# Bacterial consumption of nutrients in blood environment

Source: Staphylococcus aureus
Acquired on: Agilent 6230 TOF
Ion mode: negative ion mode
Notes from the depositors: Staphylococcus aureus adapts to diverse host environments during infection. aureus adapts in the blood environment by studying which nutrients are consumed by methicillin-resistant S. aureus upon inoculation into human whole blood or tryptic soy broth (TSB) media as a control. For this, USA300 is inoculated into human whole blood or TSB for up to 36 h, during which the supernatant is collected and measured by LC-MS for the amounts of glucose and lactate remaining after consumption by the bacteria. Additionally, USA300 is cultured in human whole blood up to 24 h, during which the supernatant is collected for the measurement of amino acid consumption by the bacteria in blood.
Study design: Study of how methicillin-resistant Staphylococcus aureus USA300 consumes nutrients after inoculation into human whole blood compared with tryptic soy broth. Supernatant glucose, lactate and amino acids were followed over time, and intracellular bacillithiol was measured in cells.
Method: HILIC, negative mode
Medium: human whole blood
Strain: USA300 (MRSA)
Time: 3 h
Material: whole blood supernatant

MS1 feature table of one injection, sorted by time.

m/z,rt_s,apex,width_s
346.908,1243,1.2e4,89
444.883,1243,7.7e3,8
116.954,1243,6.5e3,22
470.867,1243,6.5e3,27
424.886,1243,6.4e3,6
582.841,1243,6.2e3,30
90.127,1244,1.5e4,17
354.921,1244,8.5e3,9
294.894,1246,8.0e3,43
111.866,1247,1.2e4,12
284.943,1248,6.6e3,10
422.858,1248,6.1e3,18
281.939,1250,8.5e3,32
212.955,1251,1.2e4,12
283.002,1251,6.2e3,26
209.957,1252,1.9e4,72
482.863,1254,7.5e3,29
362.934,1256,8.5e3,24
276.927,1256,7.3e3,10
190.938,1256,6.7e3,10
362.881,1257,1.5e4,64
294.947,1257,7.4e3,27
203.965,1258,1.0e4,294
1038.023,1258,8.6e3,11
352.916,1260,1.0e4,79
354.922,1260,9.2e3,98
550.862,1260,8.3e3,19
289.942,1261,1.0e4,134
656.880,1261,9.4e3,102
338.900,1263,7.4e3,46
252.934,1263,6.5e3,33
206.956,1265,7.9e3,13
212.958,1266,1.5e4,11
436.882,1266,7.4e3,8
221.957,1266,6.3e3,37
466.872,1267,7.6e3,7
470.868,1268,6.9e3,16
452.864,1268,6.4e3,9
346.906,1269,1.2e4,63
160.974,1269,9.9e3,168
452.855,1270,7.7e3,85
276.923,1270,7.5e3,9
484.875,1270,7.2e3,14
456.866,1270,6.5e3,23
111.861,1271,1.3e4,13
566.856,1271,8.4e3,109
550.855,1271,7.2e3,10
281.006,1272,9.1e3,13
289.939,1272,8.5e3,16
490.872,1272,7.4e3,21
460.869,1273,7.1e3,38
262.930,1276,9.9e3,25
209.957,1277,1.9e4,7
190.932,1277,8.3e3,31
506.867,1277,7.8e3,37
195.937,1277,6.7e3,15
524.832,1277,6.6e3,31
283.004,1277,6.5e3,11
268.973,1277,6.3e3,10
474.876,1277,6.2e3,14
502.847,1277,6.1e3,32
294.893,1278,7.3e3,13
231.954,1279,6.5e3,36
196.948,1280,1.0e4,11
262.929,1280,9.9e3,144
1038.020,1280,8.5e3,12
281.941,1280,8.3e3,23
398.902,1280,8.3e3,80
500.854,1280,7.1e3,188
530.832,1280,6.1e3,17
222.952,1284,8.3e3,6
466.874,1284,7.7e3,64
374.907,1284,7.0e3,62
446.877,1284,6.2e3,29
155.005,1285,3.5e4,33
352.914,1285,7.8e3,10
284.947,1285,6.4e3,8
90.129,1287,1.6e4,6
290.935,1287,1.1e4,84
360.885,1287,6.9e3,26
342.993,1287,6.3e3,37
116.955,1287,6.2e3,30
550.862,1290,8.5e3,36
137.007,1290,8.1e3,122
206.959,1290,7.7e3,25
338.902,1293,7.2e3,92
528.840,1293,6.5e3,37
460.867,1294,7.4e3,26
236.950,1294,7.1e3,58
318.931,1294,6.2e3,13
211.960,1295,1.0e4,34
1021.604,1296,1.2e4,8
352.919,1297,8.7e3,31
258.924,1297,6.9e3,16
436.878,1299,8.3e3,26
532.830,1299,7.0e3,107
90.134,1300,1.5e4,5
262.932,1300,1.0e4,8
351.929,1300,7.7e3,256
294.946,1301,7.6e3,36
362.881,1302,1.6e4,34
308.922,1302,9.7e3,380
508.852,1302,6.3e3,65
474.868,1302,6.1e3,14
424.891,1303,7.2e3,38
276.925,1303,7.0e3,26
544.834,1303,6.6e3,38
308.920,1304,7.6e3,13
462.849,1304,7.3e3,103
446.874,1304,6.4e3,5
322.922,1305,8.0e3,88
175.968,1306,7.5e3,7
530.826,1306,7.4e3,56
283.002,1306,7.1e3,33
472.888,1307,1.2e4,170
454.857,1307,9.0e3,77
274.948,1308,1.5e4,346
212.958,1308,1.4e4,63
294.894,1308,7.4e3,35
175.966,1309,7.8e3,24
90.134,1310,1.6e4,7
289.942,1310,9.6e3,61
482.856,1310,6.2e3,13
486.866,1311,7.4e3,105
436.872,1311,6.7e3,10
318.930,1311,6.4e3,7
352.914,1312,8.8e3,10
362.934,1312,8.6e3,9
528.845,1312,6.2e3,11
252.939,1313,7.6e3,6
294.947,1313,7.1e3,10
1038.001,1314,8.3e3,34
498.841,1314,6.3e3,63
356.914,1315,1.1e4,380
252.934,1317,6.7e3,6
482.865,1318,6.9e3,17
436.879,1319,6.7e3,6
514.845,1319,6.5e3,9
448.861,1319,6.4e3,119
211.960,1320,1.1e4,13
532.833,1320,7.8e3,133
424.891,1320,7.1e3,23
470.865,1320,6.7e3,58
318.930,1321,7.3e3,6
155.007,1322,3.1e4,7
262.929,1323,1.1e4,25
436.874,1323,7.3e3,23
252.938,1323,6.3e3,35
522.832,1324,8.5e3,96
205.960,1324,8.2e3,127
490.871,1324,7.9e3,52
395.919,1324,6.4e3,15
116.956,1324,6.2e3,17
312.906,1327,8.1e3,61
544.832,1327,6.7e3,11
100.968,1327,6.3e3,165
434.869,1327,6.2e3,84
209.955,1328,1.8e4,6
362.934,1329,8.5e3,7
90.135,1331,1.6e4,11
196.949,1331,1.0e4,50
352.915,1331,8.5e3,31
524.830,1332,6.8e3,59
160.972,1333,8.3e3,5
258.920,1334,7.8e3,40
454.853,1335,6.4e3,12
460.866,1336,7.2e3,41
322.922,1337,7.4e3,95
294.893,1337,7.4e3,7
143.984,1337,6.7e3,204
462.853,1337,6.5e3,9
489.880,1337,6.4e3,39
276.925,1338,7.5e3,13
90.131,1340,1.5e4,11
290.933,1340,1.1e4,43
414.887,1340,9.3e3,97
550.864,1340,8.4e3,6
212.954,1341,1.3e4,7
290.938,1341,1.0e4,26
211.962,1341,9.4e3,7
444.893,1341,7.8e3,12
468.867,1341,6.2e3,37
155.004,1342,3.2e4,10
354.921,1342,7.3e3,7
484.872,1343,7.1e3,46
236.949,1344,8.3e3,32
258.924,1345,6.6e3,10
530.831,1345,6.5e3,31
466.876,1346,7.3e3,8
346.908,1348,1.2e4,51
566.857,1348,8.4e3,113
374.906,1348,7.2e3,63
514.855,1348,6.7e3,8
155.004,1350,3.2e4,6
472.884,1350,8.9e3,13
474.873,1350,7.0e3,24
283.002,1351,7.3e3,115
424.892,1351,6.3e3,21
454.863,1351,6.1e3,7
284.946,1352,7.6e3,21
